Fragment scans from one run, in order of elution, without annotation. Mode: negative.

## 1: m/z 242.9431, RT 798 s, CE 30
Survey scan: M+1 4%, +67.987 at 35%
146.9613: 71
174.9560: 100

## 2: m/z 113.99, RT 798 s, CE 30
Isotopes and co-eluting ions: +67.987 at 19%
68.9950: 100
84.9904: 5

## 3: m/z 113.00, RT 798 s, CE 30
68.9951: 100
84.9903: 5

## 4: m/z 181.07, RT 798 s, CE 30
59.0131: 3
68.9951: 5
86.9860: 9
101.0240: 4
112.9854: 100
181.0720: 10

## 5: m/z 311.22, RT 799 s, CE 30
59.0130: 19
71.0128: 13
146.9613: 20
174.9554: 100
183.0110: 26
195.1750: 8
249.2230: 9
293.2117: 26
311.2184: 95

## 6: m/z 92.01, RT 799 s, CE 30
65.0137: 100

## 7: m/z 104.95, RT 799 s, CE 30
52.2817: 87
55.4802: 100
55.7979: 90
94.0003: 98

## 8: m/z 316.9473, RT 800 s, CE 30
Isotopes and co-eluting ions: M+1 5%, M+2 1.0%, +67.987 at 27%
112.9858: 100

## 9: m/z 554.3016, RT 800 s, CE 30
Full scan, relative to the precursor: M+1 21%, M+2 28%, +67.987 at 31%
224.0693: 11
279.2320: 100
280.2361: 9
504.3110: 6

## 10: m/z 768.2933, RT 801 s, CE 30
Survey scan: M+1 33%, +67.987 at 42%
112.9854: 100
180.9727: 5

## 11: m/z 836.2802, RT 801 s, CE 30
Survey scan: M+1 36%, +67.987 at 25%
112.9855: 100
180.9729: 9
248.9608: 4

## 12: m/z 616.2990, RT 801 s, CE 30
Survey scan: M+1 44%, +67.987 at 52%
78.9585: 20
96.9599: 34
96.9694: 100

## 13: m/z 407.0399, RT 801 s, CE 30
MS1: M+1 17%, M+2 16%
55.9613: 12
78.9583: 15
81.0090: 13
89.8756: 12
96.9763: 14
142.0176: 13
152.9963: 100

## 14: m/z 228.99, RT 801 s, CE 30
68.9950: 11
112.9857: 100
182.9888: 36

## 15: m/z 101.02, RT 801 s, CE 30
52.9139: 12
57.0336: 12
59.0130: 59
73.0288: 100
84.9779: 10
84.9828: 12

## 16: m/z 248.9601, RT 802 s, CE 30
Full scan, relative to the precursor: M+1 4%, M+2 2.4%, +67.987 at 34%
112.9854: 100

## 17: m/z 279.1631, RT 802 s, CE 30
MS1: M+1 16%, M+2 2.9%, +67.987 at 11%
75.0076: 1
83.9214: 1
96.9597: 21
279.1631: 100

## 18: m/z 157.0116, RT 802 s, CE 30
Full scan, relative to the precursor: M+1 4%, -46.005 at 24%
89.0240: 100

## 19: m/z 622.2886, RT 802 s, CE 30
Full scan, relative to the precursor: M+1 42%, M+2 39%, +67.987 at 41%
102.9563: 100
279.2332: 4

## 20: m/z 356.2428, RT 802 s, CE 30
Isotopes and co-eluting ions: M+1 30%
54.7723: 84
119.0107: 86
217.3745: 87
286.5302: 88
328.4298: 100

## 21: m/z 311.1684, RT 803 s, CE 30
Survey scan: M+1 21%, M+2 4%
59.0131: 2
146.9613: 2
174.9560: 8
183.0120: 3
293.2121: 2
311.1687: 100

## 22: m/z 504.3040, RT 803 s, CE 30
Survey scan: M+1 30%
96.9596: 4
224.0693: 9
279.2330: 100
280.2365: 6

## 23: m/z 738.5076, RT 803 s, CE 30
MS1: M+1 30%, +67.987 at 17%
279.2329: 100
280.2371: 4

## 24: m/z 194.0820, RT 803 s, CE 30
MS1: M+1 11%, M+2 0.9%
130.9925: 1
179.0582: 1
194.0818: 100

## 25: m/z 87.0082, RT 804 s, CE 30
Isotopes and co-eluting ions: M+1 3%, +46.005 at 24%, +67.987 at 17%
87.0032: 24
87.0082: 100

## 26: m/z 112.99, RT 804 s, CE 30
68.9951: 100
84.9901: 8

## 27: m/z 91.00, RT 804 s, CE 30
50.0573: 97
53.7727: 100
61.9740: 91

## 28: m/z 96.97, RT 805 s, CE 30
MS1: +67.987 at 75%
78.9585: 100
96.9694: 21

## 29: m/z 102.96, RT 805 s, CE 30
59.0130: 95
70.9299: 47
74.0238: 51
74.9609: 100

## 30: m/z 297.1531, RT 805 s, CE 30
57.0218: 5
79.0357: 5
92.9272: 6
112.9853: 21
131.9692: 5
222.9522: 5
239.9859: 6
297.1530: 100

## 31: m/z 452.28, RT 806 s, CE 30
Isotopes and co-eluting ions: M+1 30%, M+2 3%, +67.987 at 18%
112.9855: 42
255.2335: 100
256.2364: 9

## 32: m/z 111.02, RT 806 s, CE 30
59.0131: 100
67.0183: 3
83.0132: 4
92.1044: 4
111.0199: 34

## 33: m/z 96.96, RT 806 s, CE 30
78.9585: 100
96.9598: 43

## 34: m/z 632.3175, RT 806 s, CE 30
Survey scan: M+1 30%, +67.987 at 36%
112.9858: 100
279.2328: 3

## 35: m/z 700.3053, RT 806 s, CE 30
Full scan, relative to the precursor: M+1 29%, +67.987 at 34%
112.9854: 100
255.2328: 5
279.2317: 3

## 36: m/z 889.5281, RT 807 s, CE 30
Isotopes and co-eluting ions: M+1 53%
68.9949: 25
112.9857: 100
334.1973: 3

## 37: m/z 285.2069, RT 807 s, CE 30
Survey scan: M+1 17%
59.0131: 100
223.2065: 9
225.1871: 11
285.2073: 17

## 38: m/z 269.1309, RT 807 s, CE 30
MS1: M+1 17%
62.9634: 100
269.1315: 97

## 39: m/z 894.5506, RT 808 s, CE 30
102.9568: 5
112.9858: 100
735.4475: 3

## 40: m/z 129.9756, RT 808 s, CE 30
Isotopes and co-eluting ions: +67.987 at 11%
61.9877: 100

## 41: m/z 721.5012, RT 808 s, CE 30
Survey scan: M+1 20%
64.0123: 3
255.2339: 100
318.0839: 3
666.5769: 3
690.1248: 4

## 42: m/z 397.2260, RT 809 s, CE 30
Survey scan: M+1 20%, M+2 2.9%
96.9597: 8
397.2259: 100

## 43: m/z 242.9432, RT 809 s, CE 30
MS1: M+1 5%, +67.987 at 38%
146.9613: 81
174.9560: 100

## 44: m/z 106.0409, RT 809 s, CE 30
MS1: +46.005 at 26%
56.3230: 12
65.0137: 24
65.5462: 12
69.1288: 12
106.0410: 100

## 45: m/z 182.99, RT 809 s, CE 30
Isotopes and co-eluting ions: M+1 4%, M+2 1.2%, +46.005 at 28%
68.9951: 26
112.9854: 100

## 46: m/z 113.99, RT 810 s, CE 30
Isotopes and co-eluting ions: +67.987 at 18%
68.9950: 100
84.9903: 5

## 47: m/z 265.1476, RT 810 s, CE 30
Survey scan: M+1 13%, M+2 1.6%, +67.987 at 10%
61.9874: 1
96.9597: 26
112.9852: 4
265.1477: 100

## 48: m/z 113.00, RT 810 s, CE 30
68.9951: 100
84.9901: 5

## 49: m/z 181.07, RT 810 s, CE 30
68.9952: 4
71.0133: 3
86.9859: 7
89.0240: 3
101.0239: 4
112.9857: 100
181.0721: 9

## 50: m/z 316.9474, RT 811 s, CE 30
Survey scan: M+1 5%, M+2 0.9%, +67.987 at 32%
112.9854: 100

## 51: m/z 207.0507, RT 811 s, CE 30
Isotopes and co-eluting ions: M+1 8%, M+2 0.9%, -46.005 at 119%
59.0130: 16
73.0289: 35
85.0290: 5
89.0237: 4
101.0240: 12
131.0345: 10
133.0507: 3
139.0022: 4
161.0455: 100

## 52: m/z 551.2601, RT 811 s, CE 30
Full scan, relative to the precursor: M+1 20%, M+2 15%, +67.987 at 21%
152.9963: 9
255.2335: 100
256.2364: 7
483.2732: 6

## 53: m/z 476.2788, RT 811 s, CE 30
51.0794: 3
196.0380: 6
279.2326: 100
280.2369: 7

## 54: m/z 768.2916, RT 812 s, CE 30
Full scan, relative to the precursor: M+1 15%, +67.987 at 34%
112.9854: 100
113.0242: 7
255.2338: 25
279.2337: 16
341.7517: 3
548.1322: 3

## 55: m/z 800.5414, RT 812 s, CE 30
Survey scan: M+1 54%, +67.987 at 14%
73.8880: 5
95.8762: 5
139.1140: 5
179.8869: 5
253.2168: 7
255.2336: 51
277.2170: 100
278.2203: 5
279.2319: 10
368.0432: 6
544.6547: 5
598.3209: 6
709.2128: 6

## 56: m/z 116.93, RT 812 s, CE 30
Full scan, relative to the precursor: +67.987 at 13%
59.0130: 2
71.0130: 2
73.0288: 12
89.0142: 1
99.9255: 11
116.9284: 100

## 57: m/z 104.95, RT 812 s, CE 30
65.0139: 100
74.0235: 98

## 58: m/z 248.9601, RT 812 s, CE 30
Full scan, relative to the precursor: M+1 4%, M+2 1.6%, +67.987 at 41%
112.9854: 100

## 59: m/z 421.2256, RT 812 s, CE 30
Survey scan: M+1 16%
80.9647: 100
148.9568: 7
216.9431: 4
285.2074: 4
353.2012: 16

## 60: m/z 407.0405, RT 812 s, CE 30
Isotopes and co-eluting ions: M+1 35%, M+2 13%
68.0924: 77
152.9962: 100
271.2258: 76

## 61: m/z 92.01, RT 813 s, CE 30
62.0613: 14
63.0052: 21
65.0137: 100

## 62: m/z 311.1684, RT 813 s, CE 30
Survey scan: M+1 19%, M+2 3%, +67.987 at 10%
59.0132: 1
146.9612: 2
174.9561: 9
183.0119: 2
249.2232: 1
293.2120: 1
311.1687: 100

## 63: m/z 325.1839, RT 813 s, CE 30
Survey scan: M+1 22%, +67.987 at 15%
85.0437: 1
102.8913: 1
113.9334: 1
125.1400: 1
129.0562: 1
129.1229: 1
148.8621: 1
167.1201: 1
183.0108: 1
325.1843: 100

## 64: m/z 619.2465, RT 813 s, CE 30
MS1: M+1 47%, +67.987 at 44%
50.9954: 4
152.9962: 9
177.9711: 4
255.2329: 100
256.2371: 9
296.3194: 5
346.8996: 5
483.2728: 10

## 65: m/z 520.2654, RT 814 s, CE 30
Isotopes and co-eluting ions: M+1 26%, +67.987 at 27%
112.9855: 5
196.0377: 11
255.2336: 100
256.2364: 7
452.2796: 8

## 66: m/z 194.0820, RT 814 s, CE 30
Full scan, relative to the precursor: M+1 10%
130.9927: 6
194.0818: 100

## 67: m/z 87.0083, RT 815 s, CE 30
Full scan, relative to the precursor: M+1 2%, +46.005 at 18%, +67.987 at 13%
51.8888: 5
55.5895: 6
65.8183: 5
87.0082: 100

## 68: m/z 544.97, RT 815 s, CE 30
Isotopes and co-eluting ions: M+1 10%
51.0818: 7
90.9360: 8
118.9927: 29
155.1968: 9
168.9892: 100
188.9343: 9
239.2800: 10
279.2334: 19
280.9830: 13
480.9721: 30
535.0294: 10

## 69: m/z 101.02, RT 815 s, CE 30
59.0130: 58
61.9876: 15
73.0291: 100

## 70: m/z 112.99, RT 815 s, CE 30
68.9951: 100
84.9902: 5
112.9860: 7

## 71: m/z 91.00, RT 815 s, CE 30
51.5814: 83
52.5788: 89
70.5286: 100
71.0387: 94
72.2717: 99
75.2831: 86
80.6864: 95

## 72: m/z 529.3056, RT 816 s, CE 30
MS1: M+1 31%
51.0365: 6
67.0999: 6
90.9008: 6
407.0354: 7
497.6954: 8
529.3058: 100

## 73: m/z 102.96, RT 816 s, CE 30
57.0335: 43
59.0132: 100
74.9611: 99
102.9563: 47

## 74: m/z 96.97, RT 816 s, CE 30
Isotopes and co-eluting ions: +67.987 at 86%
78.9585: 100
96.9694: 20

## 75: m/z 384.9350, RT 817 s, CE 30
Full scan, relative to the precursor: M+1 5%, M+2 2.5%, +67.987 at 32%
112.9858: 100
180.9733: 3

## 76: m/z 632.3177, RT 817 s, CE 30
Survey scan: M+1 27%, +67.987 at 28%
112.9855: 100

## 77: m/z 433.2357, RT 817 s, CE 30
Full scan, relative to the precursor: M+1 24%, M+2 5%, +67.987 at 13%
78.9585: 11
152.9960: 100
171.0065: 5

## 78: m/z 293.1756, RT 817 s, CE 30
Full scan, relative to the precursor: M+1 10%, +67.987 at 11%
66.9775: 4
89.0240: 10
92.1036: 4
96.9595: 6
112.9854: 31
192.1149: 21
193.1593: 100
214.7815: 5
220.1465: 7
221.1552: 25
236.1052: 33
249.1861: 40
272.1589: 5
293.1784: 61

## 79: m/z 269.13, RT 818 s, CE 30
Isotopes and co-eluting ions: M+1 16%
62.9634: 100
251.2006: 3
269.1315: 100

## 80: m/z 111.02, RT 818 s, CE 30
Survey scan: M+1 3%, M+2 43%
59.0131: 100
111.0196: 22

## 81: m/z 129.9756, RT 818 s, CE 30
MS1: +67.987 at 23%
61.9877: 100

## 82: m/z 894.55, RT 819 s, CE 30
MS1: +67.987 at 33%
112.9855: 100
279.2334: 3

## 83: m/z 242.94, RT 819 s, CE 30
59.0129: 4
146.9612: 82
174.9561: 100

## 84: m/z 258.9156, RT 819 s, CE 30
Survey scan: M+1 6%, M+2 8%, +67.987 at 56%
96.9690: 9
102.9485: 42
112.0561: 5
146.9385: 100
227.8202: 5

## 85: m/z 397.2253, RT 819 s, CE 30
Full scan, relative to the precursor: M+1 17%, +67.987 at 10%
96.9598: 9
189.5501: 3
237.2031: 4
397.2256: 100

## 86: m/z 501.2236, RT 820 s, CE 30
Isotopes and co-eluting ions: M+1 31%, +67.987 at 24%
78.9585: 10
152.9960: 100
171.0063: 4

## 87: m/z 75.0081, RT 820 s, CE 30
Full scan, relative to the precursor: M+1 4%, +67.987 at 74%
72.9926: 3
75.0080: 100

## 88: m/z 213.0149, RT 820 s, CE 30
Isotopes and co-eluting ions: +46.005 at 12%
112.9855: 6
168.9893: 12
197.9916: 100
213.0140: 42

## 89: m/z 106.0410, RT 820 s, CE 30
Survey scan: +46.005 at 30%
64.1544: 15
65.0137: 29
86.4078: 16
106.0411: 100

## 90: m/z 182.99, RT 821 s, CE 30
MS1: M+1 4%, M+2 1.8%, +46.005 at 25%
68.9951: 26
112.9854: 100

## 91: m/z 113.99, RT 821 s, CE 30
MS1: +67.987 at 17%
68.9950: 100
84.9903: 5

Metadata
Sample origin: Zea mays
MS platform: Thermo Q Exactive Orbitrap
Sample: treatment: control temperature (normal day / normal night); time: 16 days after pollination; material: Maize kernel; method: negative mode; chromatography: Reversed phase; ACE Excel 2 C18-PFP (100 x 2.1mm, 2um)
Study: 2014 Biotron Experiment Metabolites
